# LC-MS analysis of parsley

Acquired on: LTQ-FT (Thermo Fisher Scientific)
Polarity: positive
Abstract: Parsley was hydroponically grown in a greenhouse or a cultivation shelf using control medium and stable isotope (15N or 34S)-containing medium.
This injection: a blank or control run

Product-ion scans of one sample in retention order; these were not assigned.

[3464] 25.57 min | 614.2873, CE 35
strong (>30%): 596.8016 517.1998 590.7534 579.5577 595.7864 567.8661 330.2222 483.1135 560.8069 597.5046 490.3545 526.7235
medium (5-30%): 251.2340 356.2343 301.3577 465.8755 486.8805

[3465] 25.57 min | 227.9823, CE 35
strong (>30%): 186.9834
weak (<5%): 210.2614

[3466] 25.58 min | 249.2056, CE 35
strong (>30%): 173.0415 114.9012
medium (5-30%): 231.0116 116.9694 174.9675 208.0508 100.9774
weak (<5%): 208.9166 225.9208

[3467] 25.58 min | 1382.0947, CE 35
strong (>30%): 1337.7618

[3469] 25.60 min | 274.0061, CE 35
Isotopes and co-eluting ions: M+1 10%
strong (>30%): 232.9953 255.9935 255.2718
medium (5-30%): 217.0521 250.8621 148.9847 185.2233 189.0500 230.9941 228.1841 214.0822 163.1052 238.1188 220.1882 122.8934 231.9116 256.9723 159.1621 215.0678 95.0468
weak (<5%): 147.0711 247.0328

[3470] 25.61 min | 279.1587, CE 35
strong (>30%): 205.0082 149.0390
medium (5-30%): 237.8037 204.2558 166.9576 261.0614

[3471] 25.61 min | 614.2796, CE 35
strong (>30%): 569.6411 595.8843 591.2668 481.0531 552.5812 224.1284 597.9594 328.8777 568.2643 610.3530
medium (5-30%): 463.1742 289.3582 357.1733 353.1324

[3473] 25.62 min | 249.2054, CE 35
strong (>30%): 173.0634
medium (5-30%): 231.1335 114.9884 117.1295 208.0180 174.9672 203.0798 100.9296
weak (<5%): 193.1579 234.2250 208.8816

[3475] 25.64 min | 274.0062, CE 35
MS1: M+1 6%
strong (>30%): 233.0516 256.0844 255.1756
medium (5-30%): 257.0687 258.2038 177.0732 227.9167 149.1546 217.0580 158.2024 230.2132 261.2429 199.0497 213.1600 181.2327 144.1669 231.1678 226.9776 205.1976 127.1128 245.2202
weak (<5%): 145.1013 142.9479 185.2074 160.0328 119.1247

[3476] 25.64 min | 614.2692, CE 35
strong (>30%): 605.6551 602.6581 477.1475 567.9197 288.1282
medium (5-30%): 598.8806 596.0906 564.3313 589.9632 597.4783 484.2277 578.8031

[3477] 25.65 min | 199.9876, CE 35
strong (>30%): 158.9538

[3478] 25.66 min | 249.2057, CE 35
strong (>30%): 173.1514
medium (5-30%): 114.9249 231.0217 117.1094 203.0481 174.9727 100.9703 208.8043 205.0350 208.0551
weak (<5%): 193.2040

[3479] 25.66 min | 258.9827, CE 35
strong (>30%): 217.9199
medium (5-30%): 241.0636

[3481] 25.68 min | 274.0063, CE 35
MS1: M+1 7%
strong (>30%): 232.8899
medium (5-30%): 256.0860 255.2066 228.1890 163.0633 217.0506 161.0916 230.0771 173.0932 263.9623 135.0116 250.9735 185.1075 246.9611 271.2594 78.9158 114.0563 265.9163 175.1050 217.9768
weak (<5%): 203.0981 231.1291 149.0053 164.0937

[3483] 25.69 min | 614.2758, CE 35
strong (>30%): 597.2042 596.0788 595.4341 492.1934 532.1400 355.2355
medium (5-30%): 380.1161 475.9503 335.2845 577.7053 462.7941 598.0167 360.0176 572.7080 308.9999 227.2828 472.4158

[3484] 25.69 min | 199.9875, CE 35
strong (>30%): 158.9540

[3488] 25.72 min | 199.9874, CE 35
strong (>30%): 158.8463

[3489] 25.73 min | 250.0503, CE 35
strong (>30%): 208.9781
medium (5-30%): 226.9742 233.9161 232.1192
weak (<5%): 172.9402

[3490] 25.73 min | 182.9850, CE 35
strong (>30%): 141.8315

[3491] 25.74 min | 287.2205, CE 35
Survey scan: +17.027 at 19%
strong (>30%): 268.3360 269.1705 245.8110
medium (5-30%): 259.2751 258.2468 225.0079 270.9494 199.0388 244.2473 263.7557 269.9870 273.2212 229.1775 175.0805 243.2054 185.1917 125.0179 189.0759 251.0777 222.9355 247.0039 272.2218 244.9161 241.1762 212.9472 211.1223 98.9467
weak (<5%): 188.2348 208.8720

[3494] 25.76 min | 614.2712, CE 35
strong (>30%): 603.9809 587.0089 418.0426 571.0352 568.5485 596.2042 605.6701 597.0571 513.3441 598.7667
medium (5-30%): 585.3879 221.0882 462.3665 357.2604 328.1435 612.4615 595.5051 483.8003

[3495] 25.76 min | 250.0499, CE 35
strong (>30%): 209.0070 226.9431
medium (5-30%): 233.9984 232.1897 172.9839
weak (<5%): 174.1045

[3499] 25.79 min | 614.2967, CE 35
strong (>30%): 595.8425 572.5812 550.3713 490.3607 567.7574 609.6331
medium (5-30%): 577.9005 596.6069 510.2515 576.1498 573.8957 578.9427 542.6475 429.1232 597.4028 598.6252

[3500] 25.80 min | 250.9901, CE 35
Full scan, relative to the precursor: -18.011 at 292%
strong (>30%): 232.9156 208.9097 209.9414
medium (5-30%): 227.8893 235.0134 226.9589 234.1252 174.8937 135.9660 180.0179 205.0694 180.9634 136.9746 173.1467 98.9596
weak (<5%): 117.0095

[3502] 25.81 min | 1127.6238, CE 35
strong (>30%): 1080.8309 983.0856 584.2178
medium (5-30%): 1100.3958 1086.5912 403.9822

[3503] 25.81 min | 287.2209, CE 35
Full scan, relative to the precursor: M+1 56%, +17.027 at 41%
strong (>30%): 269.1877 246.0232
medium (5-30%): 271.0748 245.1727 215.1765 259.1502 270.1053 174.9708 189.0336 125.0188 241.0752 271.9395 272.9943 258.3227 156.1717 242.9307 229.1141 244.0135 163.1060 225.0070 187.0525 147.0462 247.0379 185.0204
weak (<5%): 110.9541 189.9637 213.2033 149.1451

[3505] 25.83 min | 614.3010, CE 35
strong (>30%): 596.7481 595.5965 591.1425
medium (5-30%): 450.3035 523.3737 599.4492 512.3399 524.7524 567.5198 578.5801 605.8109 576.3752 570.8267 380.3206 213.1469 563.4890 605.1470 178.1678

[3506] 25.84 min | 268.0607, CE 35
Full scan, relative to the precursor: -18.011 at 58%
strong (>30%): 212.0603
medium (5-30%): 249.9978 227.0306 252.1268
weak (<5%): 244.8475 239.9905

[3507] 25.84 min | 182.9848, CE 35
strong (>30%): 141.8744

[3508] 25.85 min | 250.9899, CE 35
strong (>30%): 232.9272 209.9060 208.9419
medium (5-30%): 175.0735 226.9000 235.0971 227.9858 136.1719 137.1051 235.7327 173.0165 180.1976 181.0332 205.1589 193.1315 211.0128
weak (<5%): 117.1075

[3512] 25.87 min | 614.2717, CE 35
strong (>30%): 595.7592 597.0844 551.9551 567.6368 606.8643
medium (5-30%): 403.4584 590.5258 593.4208 554.8571 598.6301 573.4669 286.9756 308.3472 554.1439 422.4503 357.3661

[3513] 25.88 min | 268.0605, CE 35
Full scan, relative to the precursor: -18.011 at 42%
strong (>30%): 212.1026
medium (5-30%): 227.0007 250.1381 244.8167
weak (<5%): 240.2989

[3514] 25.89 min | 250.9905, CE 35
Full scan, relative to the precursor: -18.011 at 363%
strong (>30%): 233.1467 209.8920 208.9043
medium (5-30%): 227.8618 226.8737 135.9550 175.1799 179.9550 205.0350 235.9346 223.0507 193.0548
weak (<5%): 116.9373

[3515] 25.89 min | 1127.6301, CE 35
strong (>30%): 1109.2225 996.1058 1112.8394
medium (5-30%): 1055.2374 1046.2512

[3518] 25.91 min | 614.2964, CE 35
strong (>30%): 596.0737 573.0577 533.2778 605.1339 588.8372 584.0714
medium (5-30%): 593.8840 578.0573 570.8853 307.0994 218.9423 283.3327 529.2074 557.5112

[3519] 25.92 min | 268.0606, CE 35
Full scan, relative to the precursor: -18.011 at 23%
strong (>30%): 212.0205
medium (5-30%): 226.9738 250.0325 249.1936 252.1812

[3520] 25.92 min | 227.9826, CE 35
strong (>30%): 186.9287
medium (5-30%): 210.0748

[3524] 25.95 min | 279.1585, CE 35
strong (>30%): 204.9011
medium (5-30%): 149.0302 237.7452 260.8933 167.0273

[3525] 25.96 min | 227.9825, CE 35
strong (>30%): 186.9259
medium (5-30%): 210.1226
weak (<5%): 209.1532

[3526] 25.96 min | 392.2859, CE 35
strong (>30%): 149.0045 150.0387 374.0284
medium (5-30%): 279.8834 278.8767 166.9514 350.9366 345.8636 168.0262 364.0011 375.3539 336.7933 277.7533 347.2745
weak (<5%): 303.3018 226.8521 310.9395
